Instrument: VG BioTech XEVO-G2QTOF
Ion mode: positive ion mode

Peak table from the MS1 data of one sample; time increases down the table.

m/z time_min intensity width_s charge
223.166 6.44 1.4e2 9 -
163.039 6.45 2.3e2 3 -
515.234 6.45 2.8e2 1 -
199.169 6.45 1.5e2 3 -
544.295 6.45 1.4e2 4 -
560.289 6.45 1.3e2 2 -
532.257 6.45 1.6e2 3 -
674.223 6.46 3.0e2 2 -
425.307 6.47 4.3e2 4 -
625.254 6.47 3.2e2 1 -
536.230 6.47 2.4e2 2 -
153.125 6.47 2.3e2 4 -
691.378 6.47 4.3e2 3 1
443.312 6.47 3.5e2 4 -
443.326 6.51 1.8e2 3 -
171.149 6.51 1.7e2 4 -
169.979 6.51 2.4e2 3 -
148.061 6.51 2.2e2 3 -
355.102 6.51 1.2e2 4 -
211.171 6.52 1.4e2 3 -
188.953 6.52 1.3e2 3 -
618.308 6.52 2.9e2 3 -
195.992 6.52 1.2e2 3 -
186.981 6.52 2.4e2 1 -
171.137 6.52 1.9e2 6 -
186.953 6.52 1.4e2 3 -
618.317 6.53 1.4e2 3 -
143.034 6.53 1.4e2 1 -
112.519 6.53 1.5e2 4 -
163.039 6.54 2.5e2 5 -
130.007 6.54 2.5e2 7 -
128.951 6.54 2.3e2 4 -
443.319 6.54 1.3e2 3 -
135.115 6.54 1.2e2 2 -
186.957 6.54 2.1e2 1 -
566.227 6.54 1.2e2 3 -
223.992 6.55 1.6e2 2 -
91.502 6.56 1.9e2 3 -
113.019 6.56 1.6e2 2 -
171.991 6.56 1.5e2 4 -
111.520 6.56 2.3e2 4 -
199.989 6.56 1.3e2 3 -
190.960 6.56 1.2e2 3 -
449.112 6.56 2.0e2 2 -
139.111 6.56 1.3e2 2 -
130.004 6.56 1.3e2 2 -
153.130 6.57 2.9e2 6 -
186.959 6.57 1.5e2 2 -
188.961 6.57 1.5e2 8 -
355.105 6.57 1.2e2 1 -
149.928 6.58 1.4e2 3 -
111.522 6.58 2.9e2 3 -
113.017 6.58 1.9e2 1 -
154.990 6.58 1.7e2 2 -
112.519 6.58 1.5e2 2 -
707.366 6.59 2.2e2 1 -
139.985 6.59 2.2e2 2 -
141.980 6.59 1.6e2 3 -
184.985 6.60 3.8e2 11 -
147.931 6.60 2.0e2 4 -
325.089 6.61 4.3e2 5 2
509.188 6.61 3.0e2 2 -
185.155 6.61 1.4e2 6 -
449.198 6.62 4.3e2 5 -
550.152 6.62 4.0e2 5 -
143.039 6.62 1.7e2 5 -
556.253 6.63 3.8e2 5 -
326.093 6.63 3.1e2 5 -
565.147 6.63 3.1e2 5 -
530.218 6.63 3.0e2 5 -
169.979 6.63 2.6e2 8 -
148.059 6.63 1.2e2 5 -
510.176 6.63 1.2e2 5 -
316.110 6.67 2.0e2 6 -
171.136 6.67 1.5e2 8 -
782.581 6.67 1.5e2 7 -
253.179 6.67 1.3e2 6 -
295.225 6.68 2.1e2 9 -
171.149 6.69 1.6e2 5 -
780.556 6.69 1.2e2 4 -
195.994 6.69 1.4e2 3 -
169.975 6.70 2.9e2 3 -
90.506 6.70 2.9e2 1 -
192.136 6.70 1.5e2 1 -
188.957 6.71 1.4e2 3 -
130.053 6.71 1.3e2 2 -
131.533 6.71 1.4e2 3 -
495.207 6.72 1.9e2 1 -
102.013 6.72 1.5e2 1 -
493.193 6.72 2.6e2 1 -
184.982 6.72 2.4e2 3 -
147.931 6.73 1.7e2 1 -
495.197 6.73 2.5e2 3 -
293.211 6.73 2.2e2 2 -
143.040 6.73 1.4e2 3 -
184.987 6.73 3.1e2 3 -
182.961 6.73 1.7e2 4 -
251.142 6.73 1.3e2 1 -
209.152 6.73 1.3e2 2 -
128.952 6.74 1.7e2 2 -
113.017 6.74 1.6e2 5 -
111.518 6.75 2.3e2 2 -
156.992 6.75 1.8e2 2 -
102.014 6.75 1.7e2 1 -
579.194 6.75 1.2e2 3 -
154.990 6.75 1.2e2 2 -
149.929 6.76 2.1e2 2 -
188.956 6.76 1.7e2 3 -
128.949 6.76 1.5e2 4 -
293.215 6.76 1.4e2 3 -
171.994 6.76 1.2e2 2 -
130.048 6.76 2.6e2 3 -
186.979 6.76 1.5e2 3 -
503.211 6.77 2.8e2 4 -
541.227 6.77 2.4e2 4 -
579.173 6.77 1.8e2 1 -
112.521 6.77 1.6e2 2 -
586.268 6.77 1.4e2 2 -
293.220 6.77 1.4e2 1 -
197.154 6.78 2.2e2 1 -
558.246 6.78 2.0e2 3 -
139.991 6.78 1.9e2 2 -
293.210 6.78 2.1e2 2 -
169.977 6.78 2.1e2 6 -
91.502 6.78 1.8e2 2 -
126.971 6.78 1.5e2 2 -
184.990 6.79 2.1e2 1 -
449.103 6.79 1.4e2 4 -
163.038 6.79 2.4e2 5 -
228.194 6.80 1.4e2 4 -
128.949 6.80 1.8e2 3 -
143.040 6.80 1.4e2 2 -
130.966 6.81 2.5e2 3 -
112.519 6.81 1.8e2 3 -
293.205 6.83 2.0e2 3 -
782.564 6.83 1.8e2 3 -
295.217 6.83 1.7e2 4 -
190.952 6.83 1.5e2 4 -
195.990 6.83 1.4e2 5 -
169.088 6.83 1.2e2 5 -
421.235 6.84 4.0e2 5 -
295.228 6.84 2.6e2 3 -
587.234 6.84 1.7e2 3 -
520.203 6.85 2.8e2 4 -
609.161 6.85 1.4e2 4 -
607.155 6.85 3.9e2 3 -
510.177 6.85 3.0e2 4 -
113.015 6.85 1.6e2 7 -
155.107 6.86 1.6e2 3 -
139.988 6.87 3.0e2 4 -
586.212 6.87 2.4e2 1 -
586.244 6.87 1.9e2 2 1
154.990 6.87 1.3e2 3 -
190.958 6.87 1.5e2 3 -
199.988 6.88 1.3e2 2 -
143.039 6.88 1.2e2 2 -
195.995 6.88 1.2e2 2 -
186.957 6.88 2.5e2 3 -
188.958 6.88 1.8e2 3 -
169.085 6.89 2.7e2 2 -
469.258 6.89 2.2e2 1 -
130.962 6.89 1.4e2 1 -
228.198 6.89 3.6e2 3 -
295.226 6.89 2.4e2 2 -
153.126 6.89 2.4e2 3 -
525.224 6.89 2.1e2 3 -
130.048 6.89 1.8e2 1 -
156.989 6.89 1.3e2 4 -
631.285 6.90 2.9e2 1 -
125.095 6.90 1.5e2 2 -
183.138 6.90 1.5e2 2 -
171.148 6.90 1.3e2 2 -
607.146 6.90 2.6e2 1 -
149.931 6.90 1.9e2 1 -
148.061 6.90 1.6e2 7 -
186.978 6.90 1.5e2 5 -
167.142 6.90 1.5e2 3 -
783.579 6.90 1.2e2 2 -
190.960 6.90 2.1e2 3 -
182.957 6.90 1.5e2 2 -
128.947 6.90 1.3e2 2 -
90.507 6.91 2.7e2 3 -
780.565 6.91 1.6e2 3 -
469.258 6.91 4.1e2 1 -
130.006 6.91 2.9e2 2 -
163.038 6.91 2.4e2 4 -
169.977 6.91 2.2e2 5 -
441.299 6.91 1.8e2 3 -
228.196 6.92 3.8e2 3 -
211.170 6.92 2.2e2 1 -
532.319 6.92 2.6e2 2 -
565.220 6.92 2.1e2 2 -
671.340 6.92 2.1e2 1 -
534.233 6.92 1.6e2 3 -
195.987 6.92 1.4e2 2 -
630.252 6.93 1.6e2 2 -
199.133 6.93 2.1e2 2 -
293.206 6.93 1.7e2 2 -
534.222 6.94 2.4e2 2 -
301.286 6.94 1.7e2 2 -
171.144 6.94 1.7e2 3 -
147.931 6.94 2.6e2 1 -
181.129 6.94 1.6e2 2 -
171.134 6.95 1.4e2 2 -
153.128 6.95 1.3e2 5 -
130.009 6.96 3.1e2 4 -
211.167 6.96 1.5e2 1 -
94.044 6.96 1.3e2 5 -
167.146 6.96 1.3e2 7 -
90.505 6.97 2.9e2 5 -
183.137 6.97 2.8e2 1 -
228.194 6.97 2.3e2 3 -
186.954 6.97 1.5e2 2 -
184.985 6.98 3.6e2 7 -
158.153 6.98 3.2e2 2 -
675.266 6.98 2.0e2 5 1
130.053 6.98 1.7e2 3 -
156.991 6.98 1.7e2 5 -
211.169 6.98 1.4e2 3 -
156.987 6.98 1.5e2 3 -
253.215 6.98 1.3e2 4 -
139.986 7.01 2.5e2 5 -
102.034 7.01 1.7e2 10 -
149.929 7.01 1.6e2 5 -
182.957 7.01 1.3e2 3 -
163.040 7.01 2.1e2 5 -
171.149 7.01 1.7e2 4 -
128.950 7.01 2.6e2 5 -
130.049 7.01 2.6e2 1 -
223.062 7.01 2.4e2 2 -
171.138 7.01 1.5e2 4 -
112.517 7.02 1.8e2 3 -
195.993 7.02 1.4e2 4 -
293.216 7.02 1.6e2 4 -
782.571 7.03 1.8e2 6 -
188.958 7.03 1.7e2 5 -
112.519 7.03 2.0e2 2 -
128.953 7.03 1.9e2 5 -
185.151 7.03 1.5e2 4 -
143.039 7.03 1.5e2 1 -
154.990 7.03 1.4e2 2 -
190.959 7.04 2.9e2 1 -
111.522 7.04 2.8e2 7 -
199.169 7.04 1.5e2 9 -
521.257 7.05 2.6e2 3 -
169.980 7.05 1.5e2 1 -
324.217 7.05 3.1e2 3 -
141.983 7.05 1.6e2 2 -
186.983 7.05 1.5e2 2 -
182.988 7.05 1.4e2 4 -
169.084 7.05 1.3e2 2 -
405.280 7.06 2.5e2 2 -
780.542 7.06 1.4e2 3 -
90.508 7.06 2.5e2 1 -
149.932 7.06 1.8e2 6 -
89.506 7.06 1.5e2 3 -
199.990 7.06 1.2e2 4 -
169.976 7.07 1.8e2 5 -
148.062 7.07 1.6e2 3 -
102.013 7.07 1.6e2 2 -
295.221 7.07 1.3e2 4 -
539.267 7.07 3.3e2 3 1
190.953 7.07 1.4e2 3 -
223.984 7.07 1.7e2 2 -
253.220 7.07 1.3e2 2 -
106.085 7.07 1.2e2 3 -
185.155 7.08 2.4e2 1 -
141.979 7.08 2.3e2 2 -
140.997 7.08 1.6e2 1 -
143.039 7.08 1.4e2 2 -
90.505 7.08 4.2e2 1 -
139.986 7.08 2.8e2 1 -
113.016 7.08 2.4e2 7 -
156.988 7.08 1.6e2 2 -
214.087 7.08 2.4e2 2 -
183.140 7.08 1.4e2 2 -
293.207 7.08 1.2e2 5 -
91.503 7.09 2.4e2 1 -
167.142 7.09 1.7e2 3 -
153.127 7.09 1.2e2 2 -
131.533 7.09 2.0e2 2 -
782.563 7.10 1.8e2 2 -
94.045 7.10 1.4e2 1 -
269.207 7.10 1.2e2 1 -
184.985 7.10 4.1e2 2 -
780.569 7.10 1.4e2 2 -
549.216 7.11 2.2e2 1 -
169.973 7.12 2.4e2 1 -
130.049 7.12 2.0e2 2 -
163.042 7.12 1.9e2 2 -
167.145 7.12 1.4e2 2 -
139.988 7.12 3.0e2 3 -
112.521 7.12 1.8e2 2 -
130.965 7.12 1.6e2 3 -
183.135 7.12 1.4e2 3 -
153.129 7.12 1.3e2 2 -
89.506 7.12 1.2e2 2 -
190.961 7.12 1.5e2 2 -
147.931 7.13 2.0e2 3 -
186.955 7.13 2.1e2 2 -
140.991 7.13 1.8e2 4 -
111.524 7.14 1.6e2 1 -
149.131 7.14 1.5e2 4 -
195.993 7.14 1.5e2 2 -
90.506 7.14 2.7e2 4 -
199.170 7.14 1.6e2 1 -
227.160 7.14 1.4e2 1 -
163.037 7.15 3.0e2 5 -
151.034 7.15 2.2e2 3 -
186.979 7.15 1.8e2 5 -
169.974 7.15 1.8e2 3 -
130.046 7.15 1.5e2 7 -
186.957 7.16 1.8e2 3 -
185.152 7.16 1.7e2 4 -
169.087 7.18 1.4e2 3 -
153.131 7.19 1.8e2 4 -
143.039 7.19 1.5e2 6 -
91.504 7.19 2.0e2 2 -
113.020 7.19 1.7e2 3 -
112.519 7.19 1.6e2 2 -
94.042 7.19 1.4e2 1 -
223.988 7.19 1.3e2 4 -
147.931 7.19 2.2e2 1 -
167.143 7.19 2.1e2 6 -
589.212 7.20 1.2e2 4 -
115.962 7.20 1.2e2 3 -
169.978 7.21 1.8e2 1 -
148.058 7.21 1.6e2 3 -
130.009 7.21 3.0e2 1 -
163.037 7.21 2.1e2 4 -
780.545 7.21 1.2e2 2 -
130.050 7.22 2.1e2 4 -
149.932 7.22 1.5e2 2 -
188.963 7.22 1.3e2 1 -
90.503 7.22 3.7e2 1 -
153.127 7.23 1.6e2 2 -
184.984 7.23 4.4e2 4 -
782.555 7.23 1.8e2 4 -
113.018 7.23 1.3e2 2 -
199.167 7.24 2.1e2 3 -
90.508 7.24 2.5e2 2 -
188.956 7.25 2.0e2 3 -
524.219 7.25 1.2e2 3 -
523.222 7.25 1.2e2 3 -
111.521 7.25 3.6e2 9 -
102.012 7.25 1.5e2 2 -
182.960 7.25 1.5e2 1 -
143.038 7.25 1.4e2 2 -
185.149 7.25 1.4e2 2 -
148.062 7.25 1.6e2 1 -
295.226 7.25 1.5e2 2 -
153.126 7.25 1.5e2 2 -
110.019 7.26 3.3e2 4 -
139.987 7.26 3.0e2 11 -
112.517 7.26 1.4e2 1 -
186.983 7.26 1.5e2 2 -
195.996 7.27 1.7e2 3 -
293.209 7.27 1.5e2 3 -
199.989 7.27 1.4e2 2 -
253.220 7.27 1.5e2 1 -
211.172 7.27 1.3e2 2 -
141.984 7.27 1.6e2 1 -
355.104 7.28 1.6e2 2 -
130.048 7.28 2.1e2 3 -
148.059 7.28 1.8e2 2 -
130.008 7.29 3.4e2 4 -
186.958 7.29 2.2e2 2 -
130.051 7.29 1.6e2 2 -
113.018 7.29 2.4e2 3 -
269.211 7.29 1.7e2 1 -
185.153 7.29 1.6e2 2 -
163.041 7.31 2.2e2 3 -
223.990 7.31 1.7e2 2 -
355.100 7.31 1.6e2 1 -
91.507 7.32 1.3e2 3 -
167.143 7.32 1.3e2 6 -
112.518 7.32 1.9e2 4 -
142.123 7.32 1.4e2 3 -
500.245 7.32 1.7e2 3 -
780.546 7.32 1.2e2 3 -
186.981 7.35 2.0e2 4 -
195.992 7.35 2.0e2 4 -
499.241 7.36 3.4e2 3 -
111.522 7.36 2.7e2 3 -
158.006 7.36 2.2e2 4 -
156.990 7.36 1.3e2 3 -
163.036 7.36 1.9e2 1 -
148.059 7.36 1.7e2 5 -
188.957 7.36 1.6e2 2 -
141.984 7.36 1.3e2 5 -
253.222 7.36 1.2e2 4 -
782.566 7.37 1.8e2 3 -
130.966 7.38 2.4e2 1 -
223.984 7.38 1.3e2 1 -
128.949 7.38 2.1e2 2 -
186.956 7.38 1.8e2 3 -
171.992 7.38 1.2e2 4 -
169.976 7.39 2.2e2 6 -
171.145 7.39 1.6e2 2 -
89.507 7.39 1.5e2 2 -
